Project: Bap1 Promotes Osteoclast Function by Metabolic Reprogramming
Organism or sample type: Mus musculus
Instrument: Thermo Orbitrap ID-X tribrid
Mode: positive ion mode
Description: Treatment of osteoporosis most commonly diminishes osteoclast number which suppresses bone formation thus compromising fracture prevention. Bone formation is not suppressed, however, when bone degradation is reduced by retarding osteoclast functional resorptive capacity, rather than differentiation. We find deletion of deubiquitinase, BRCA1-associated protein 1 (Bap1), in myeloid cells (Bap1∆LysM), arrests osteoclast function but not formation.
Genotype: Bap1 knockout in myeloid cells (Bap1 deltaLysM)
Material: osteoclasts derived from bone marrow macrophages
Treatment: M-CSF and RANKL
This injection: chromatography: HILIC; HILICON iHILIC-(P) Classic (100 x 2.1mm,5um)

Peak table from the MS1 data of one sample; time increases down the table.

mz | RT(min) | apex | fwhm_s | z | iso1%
302.884 | 13.63 | 4.4e3 | 99 | - | -
113.035 | 13.63 | 3.2e3 | 113 | - | -
211.144 | 13.63 | 3.1e3 | 27 | - | -
427.378 | 13.63 | 3.0e3 | 14 | - | -
175.098 | 13.63 | 2.8e3 | 12 | - | -
254.175 | 13.63 | 2.7e3 | 33 | - | -
135.092 | 13.66 | 3.1e3 | 35 | - | -
181.097 | 13.66 | 2.7e3 | 21 | - | -
171.113 | 13.69 | 5.8e4 | 14 | - | -
434.846 | 13.69 | 3.0e3 | 27 | - | -
170.092 | 13.69 | 3.0e3 | 62 | - | -
125.096 | 13.72 | 3.4e3 | 155 | - | -
299.004 | 13.72 | 3.0e3 | 80 | - | -
163.087 | 13.72 | 3.0e3 | 35 | - | -
113.060 | 13.72 | 2.8e3 | 43 | - | -
382.903 | 13.72 | 2.7e3 | 39 | - | -
147.092 | 13.72 | 2.7e3 | 14 | - | -
134.118 | 13.72 | 2.6e3 | 33 | - | -
115.087 | 13.76 | 6.7e4 | 39 | - | -
200.128 | 13.79 | 3.9e3 | 18 | - | -
161.096 | 13.79 | 3.9e3 | 45 | - | -
253.964 | 13.79 | 3.0e3 | 62 | - | -
498.834 | 13.79 | 2.9e3 | 37 | - | -
101.060 | 13.79 | 2.9e3 | 45 | - | -
202.968 | 13.82 | 3.4e3 | 53 | - | -
204.123 | 13.82 | 3.2e3 | 41 | - | -
133.076 | 13.82 | 3.1e3 | 8 | - | -
87.044 | 13.82 | 2.9e3 | 33 | - | -
224.164 | 13.82 | 2.6e3 | 14 | - | -
83.060 | 13.85 | 3.7e4 | 72 | - | -
104.071 | 13.85 | 2.2e4 | 113 | - | -
281.948 | 13.85 | 6.6e3 | 51 | - | -
176.967 | 13.85 | 3.6e3 | 16 | - | -
135.055 | 13.85 | 3.5e3 | 16 | - | -
748.827 | 13.85 | 3.4e3 | 140 | - | -
202.078 | 13.89 | 1.4e5 | 8 | - | -
198.953 | 13.89 | 1.2e5 | 18 | - | -
74.096 | 13.89 | 8.5e4 | 27 | - | -
114.066 | 13.89 | 7.5e4 | 60 | - | -
131.118 | 13.89 | 5.6e4 | 124 | - | -
259.966 | 13.89 | 5.6e4 | 78 | - | -
158.961 | 13.89 | 4.4e4 | 91 | - | -
173.479 | 13.89 | 3.9e4 | 16 | - | -
572.863 | 13.89 | 2.6e4 | 37 | - | -
81.045 | 13.89 | 2.3e4 | 8 | - | -
594.845 | 13.89 | 1.6e4 | 103 | - | -
574.839 | 13.89 | 1.2e4 | 14 | - | -
638.809 | 13.89 | 1.1e4 | 8 | - | -
98.072 | 13.89 | 1.0e4 | 8 | - | -
70.065 | 13.89 | 9.5e3 | 14 | - | -
188.070 | 13.89 | 9.1e3 | 10 | - | -
374.894 | 13.89 | 9.1e3 | 14 | - | -
299.959 | 13.89 | 8.5e3 | 10 | - | -
141.102 | 13.89 | 8.4e3 | 25 | - | -
279.960 | 13.89 | 8.3e3 | 8 | - | -
540.822 | 13.89 | 7.8e3 | 18 | - | -
280.914 | 13.89 | 7.8e3 | 55 | - | -
358.892 | 13.89 | 7.0e3 | 72 | - | -
500.830 | 13.89 | 6.5e3 | 27 | - | -
296.917 | 13.89 | 6.5e3 | 53 | - | -
660.791 | 13.89 | 6.3e3 | 14 | - | -
105.954 | 13.89 | 6.1e3 | 18 | - | -
380.873 | 13.89 | 5.9e3 | 12 | - | -
518.840 | 13.89 | 5.9e3 | 12 | - | -
101.035 | 13.89 | 5.9e3 | 10 | - | -
111.080 | 13.89 | 5.8e3 | 31 | - | -
618.803 | 13.89 | 5.8e3 | 49 | - | -
192.138 | 13.89 | 5.4e3 | 18 | - | -
220.118 | 13.89 | 5.3e3 | 37 | - | -
230.139 | 13.89 | 4.8e3 | 43 | - | -
102.128 | 13.92 | 3.6e4 | 12 | - | -
257.933 | 13.96 | 3.4e3 | 86 | - | -
128.954 | 13.99 | 4.7e4 | 14 | - | -
176.977 | 13.99 | 4.1e3 | 23 | - | -
174.112 | 13.99 | 2.9e3 | 14 | - | -
170.092 | 13.99 | 2.7e3 | 19 | - | -
640.785 | 14.02 | 4.6e3 | 35 | - | -
355.954 | 14.02 | 2.9e3 | 74 | - | -
149.023 | 14.02 | 2.8e3 | 12 | - | -
134.096 | 14.02 | 2.6e3 | 26 | - | -
202.924 | 14.05 | 8.3e3 | 27 | - | -
72.044 | 14.05 | 3.5e3 | 43 | - | -
99.044 | 14.05 | 2.9e3 | 20 | - | -
311.185 | 14.05 | 2.7e3 | 26 | - | -
220.133 | 14.05 | 2.6e3 | 22 | - | -
136.062 | 14.09 | 5.5e4 | 19 | - | -
132.077 | 14.09 | 2.1e4 | 14 | - | -
171.121 | 14.09 | 3.5e3 | 78 | - | -
115.050 | 14.09 | 3.0e3 | 51 | - | -
520.817 | 14.09 | 2.7e3 | 47 | - | -
100.112 | 14.09 | 2.6e3 | 45 | - | -
137.107 | 14.12 | 3.3e3 | 17 | - | -
134.118 | 14.12 | 2.7e3 | 23 | - | -
685.282 | 14.15 | 1.5e4 | 27 | 1 | 34
297.242 | 14.15 | 3.0e3 | 27 | - | -
197.117 | 14.15 | 2.7e3 | 39 | - | -
344.142 | 14.18 | 1.1e4 | 17 | - | -
431.126 | 14.18 | 5.8e3 | 27 | - | -
596.808 | 14.18 | 5.7e3 | 163 | - | -
313.176 | 14.18 | 3.5e3 | 39 | - | -
